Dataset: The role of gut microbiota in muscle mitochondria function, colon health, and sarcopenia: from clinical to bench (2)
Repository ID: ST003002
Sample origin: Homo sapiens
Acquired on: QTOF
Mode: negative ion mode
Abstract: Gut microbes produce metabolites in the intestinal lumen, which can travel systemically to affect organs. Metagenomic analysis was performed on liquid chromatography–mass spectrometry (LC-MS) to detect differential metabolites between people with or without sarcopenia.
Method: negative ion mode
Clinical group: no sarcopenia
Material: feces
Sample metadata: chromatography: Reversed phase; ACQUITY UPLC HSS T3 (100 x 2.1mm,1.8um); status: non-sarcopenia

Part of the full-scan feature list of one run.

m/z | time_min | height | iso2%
385.935 | 5.12 | 3.2e2 | -
179.108 | 5.13 | 8.5e2 | -
269.118 | 5.13 | 7.6e2 | -
411.075 | 5.13 | 5.0e2 | -
477.942 | 5.13 | 4.3e2 | -
119.037 | 5.14 | 3.4e2 | -
427.269 | 5.14 | 6.3e2 | -
425.030 | 5.14 | 4.4e2 | -
363.038 | 5.14 | 4.1e2 | -
184.878 | 5.14 | 3.7e2 | -
166.866 | 5.15 | 5.9e2 | -
390.057 | 5.15 | 5.4e2 | -
401.995 | 5.16 | 6.0e2 | -
121.029 | 5.16 | 4.6e2 | -
311.092 | 5.17 | 4.9e2 | -
374.087 | 5.18 | 5.6e2 | -
489.214 | 5.18 | 3.7e2 | -
171.889 | 5.18 | 2.8e2 | -
115.077 | 5.19 | 9.1e2 | -
258.819 | 5.19 | 5.2e2 | -
168.914 | 5.20 | 3.3e2 | -
181.937 | 5.20 | 2.4e2 | -
726.380 | 5.21 | 6.4e2 | -
789.376 | 5.21 | 5.2e2 | -
215.129 | 5.21 | 3.2e2 | -
297.983 | 5.22 | 6.1e2 | -
631.274 | 5.22 | 5.1e2 | -
762.357 | 5.22 | 5.1e2 | -
585.269 | 5.23 | 4.9e2 | -
491.284 | 5.23 | 3.8e2 | -
181.839 | 5.23 | 3.2e2 | -
536.211 | 5.23 | 2.8e2 | -
222.832 | 5.24 | 6.7e2 | -
299.128 | 5.24 | 4.1e2 | -
166.833 | 5.24 | 2.9e2 | -
127.113 | 5.24 | 5.8e2 | -
253.827 | 5.24 | 4.5e2 | -
213.113 | 5.25 | 5.1e2 | -
197.930 | 5.25 | 3.1e2 | -
407.279 | 5.27 | 6.2e2 | -
381.226 | 5.27 | 3.1e2 | -
168.030 | 5.28 | 6.4e2 | -
134.894 | 5.28 | 4.1e2 | -
94.981 | 5.28 | 3.1e2 | -
307.072 | 5.29 | 4.7e2 | -
183.102 | 5.29 | 4.5e2 | -
233.057 | 5.29 | 3.9e2 | -
425.253 | 5.29 | 3.8e2 | -
363.942 | 5.29 | 3.5e2 | -
289.915 | 5.30 | 6.0e2 | -
288.039 | 5.30 | 4.7e2 | -
373.185 | 5.30 | 3.2e2 | -
285.065 | 5.31 | 8.7e2 | -
273.065 | 5.31 | 4.4e2 | -
212.053 | 5.31 | 4.1e2 | -
393.194 | 5.32 | 9.7e2 | -
287.917 | 5.32 | 6.2e2 | -
197.079 | 5.32 | 4.3e2 | -
119.037 | 5.32 | 3.2e2 | -
231.064 | 5.34 | 1.0e3 | -
307.050 | 5.34 | 5.1e2 | -
207.019 | 5.34 | 4.9e2 | -
309.901 | 5.35 | 9.8e2 | -
310.023 | 5.35 | 6.5e2 | -
234.038 | 5.35 | 5.6e2 | -
291.936 | 5.35 | 2.9e2 | -
520.908 | 5.35 | 2.9e2 | -
153.128 | 5.35 | 2.9e2 | -
475.232 | 5.36 | 8.9e2 | -
174.122 | 5.36 | 8.2e2 | -
179.108 | 5.36 | 7.3e2 | -
257.760 | 5.36 | 3.0e2 | -
181.938 | 5.36 | 2.7e2 | -
181.123 | 5.37 | 9.5e2 | -
195.770 | 5.37 | 5.0e2 | -
445.189 | 5.38 | 5.5e2 | -
203.832 | 5.38 | 8.1e2 | -
271.155 | 5.38 | 4.6e2 | -
407.279 | 5.38 | 3.9e2 | -
256.822 | 5.39 | 4.9e2 | -
299.979 | 5.40 | 4.2e2 | -
255.121 | 5.40 | 3.5e2 | -
201.149 | 5.40 | 3.4e2 | -
198.808 | 5.42 | 3.1e2 | -
453.248 | 5.43 | 4.9e2 | -
243.160 | 5.44 | 5.0e2 | -
157.087 | 5.45 | 3.0e2 | -
222.835 | 5.46 | 4.2e2 | -
241.144 | 5.48 | 4.9e2 | -
200.904 | 5.49 | 3.0e2 | -
499.916 | 5.49 | 2.8e2 | -
78.959 | 5.50 | 3.5e2 | -
285.113 | 5.51 | 6.4e2 | -
387.200 | 5.52 | 5.2e2 | -
218.006 | 5.52 | 3.3e2 | -
259.155 | 5.52 | 2.8e2 | -
127.113 | 5.53 | 9.8e2 | -
216.881 | 5.53 | 3.4e2 | -
321.180 | 5.53 | 3.2e2 | -
206.975 | 5.53 | 2.8e2 | -
313.108 | 5.54 | 5.3e2 | -
110.984 | 5.55 | 2.5e2 | -
184.878 | 5.56 | 3.6e2 | -
171.889 | 5.56 | 2.6e2 | -
168.914 | 5.57 | 2.5e2 | -
385.953 | 5.58 | 4.0e2 | -
261.170 | 5.58 | 3.7e2 | -
198.808 | 5.58 | 3.1e2 | -
243.029 | 5.58 | 5.7e2 | -
222.831 | 5.59 | 6.6e2 | -
536.213 | 5.59 | 4.1e2 | -
273.077 | 5.59 | 3.2e2 | -
249.977 | 5.59 | 3.0e2 | -
143.991 | 5.61 | 4.5e2 | -
201.889 | 5.61 | 3.7e2 | -
197.930 | 5.62 | 4.1e2 | -
663.372 | 5.63 | 4.2e2 | -
981.015 | 5.63 | 3.4e2 | -
299.005 | 5.63 | 2.2e2 | -
255.159 | 5.64 | 3.8e2 | -
403.269 | 5.65 | 6.0e2 | -
507.177 | 5.65 | 4.8e2 | -
327.218 | 5.65 | 3.3e2 | -
103.977 | 5.65 | 3.2e2 | -
271.060 | 5.66 | 7.7e2 | -
119.947 | 5.66 | 6.4e2 | -
216.881 | 5.67 | 3.5e2 | -
92.929 | 5.67 | 3.4e2 | -
442.188 | 5.68 | 5.9e2 | -
451.232 | 5.68 | 4.6e2 | -
223.842 | 5.69 | 9.1e2 | -
273.170 | 5.69 | 5.6e2 | -
119.037 | 5.69 | 3.6e2 | -
138.019 | 5.69 | 2.7e2 | -
625.339 | 5.70 | 4.3e2 | -
200.904 | 5.70 | 3.3e2 | -
198.907 | 5.71 | 8.3e2 | -
116.972 | 5.71 | 3.3e2 | -
261.813 | 5.71 | 3.2e2 | -
181.937 | 5.71 | 3.0e2 | -
184.877 | 5.71 | 2.9e2 | -
166.834 | 5.73 | 3.5e2 | -
311.997 | 5.73 | 3.4e2 | -
187.096 | 5.73 | 3.2e2 | -
366.937 | 5.74 | 9.5e2 | -
218.079 | 5.74 | 8.6e2 | -
160.110 | 5.74 | 5.6e2 | -
116.050 | 5.74 | 5.3e2 | -
249.084 | 5.74 | 5.1e2 | -
174.089 | 5.74 | 4.4e2 | -
158.094 | 5.74 | 4.3e2 | -
289.077 | 5.74 | 3.7e2 | -
409.192 | 5.74 | 3.5e2 | -
220.095 | 5.75 | 6.5e2 | -
262.058 | 5.75 | 3.9e2 | -
103.977 | 5.75 | 3.3e2 | -
249.977 | 5.75 | 2.9e2 | -
407.279 | 5.76 | 6.5e2 | -
203.094 | 5.76 | 4.3e2 | -
255.159 | 5.76 | 3.6e2 | -
103.037 | 5.76 | 2.9e2 | -
407.243 | 5.78 | 6.1e2 | -
331.248 | 5.78 | 5.7e2 | -
393.194 | 5.78 | 5.0e2 | -
145.864 | 5.78 | 2.4e2 | -
257.175 | 5.81 | 3.5e2 | -
138.019 | 5.81 | 2.9e2 | -
983.990 | 5.83 | 4.9e2 | -
461.948 | 5.84 | 8.1e2 | -
319.095 | 5.84 | 5.9e2 | -
253.123 | 5.84 | 5.9e2 | -
425.971 | 5.84 | 3.6e2 | -
395.079 | 5.85 | 8.9e2 | -
186.121 | 5.85 | 2.9e2 | -
342.097 | 5.86 | 5.6e2 | -
110.984 | 5.86 | 2.6e2 | -
407.279 | 5.87 | 6.5e2 | -
183.139 | 5.88 | 3.6e2 | -
392.228 | 5.90 | 4.0e2 | -
211.000 | 5.90 | 2.9e2 | -
299.005 | 5.91 | 2.6e2 | -
520.908 | 5.91 | 2.5e2 | -
249.978 | 5.92 | 2.8e2 | -
330.236 | 5.93 | 5.9e2 | -
257.175 | 5.93 | 4.7e2 | -
365.209 | 5.93 | 4.5e2 | -
256.821 | 5.94 | 5.7e2 | -
143.991 | 5.95 | 3.7e2 | -
168.914 | 5.95 | 3.5e2 | -
609.326 | 5.96 | 4.3e2 | -
580.238 | 5.97 | 4.5e2 | -
218.006 | 5.97 | 3.6e2 | -
255.160 | 5.97 | 3.3e2 | -
198.808 | 5.97 | 2.8e2 | -
333.170 | 5.98 | 6.4e2 | -
127.871 | 5.98 | 2.9e2 | -
206.974 | 5.99 | 3.5e2 | -
257.081 | 6.00 | 7.9e2 | -
217.850 | 6.00 | 4.8e2 | -
269.136 | 6.00 | 3.5e2 | -
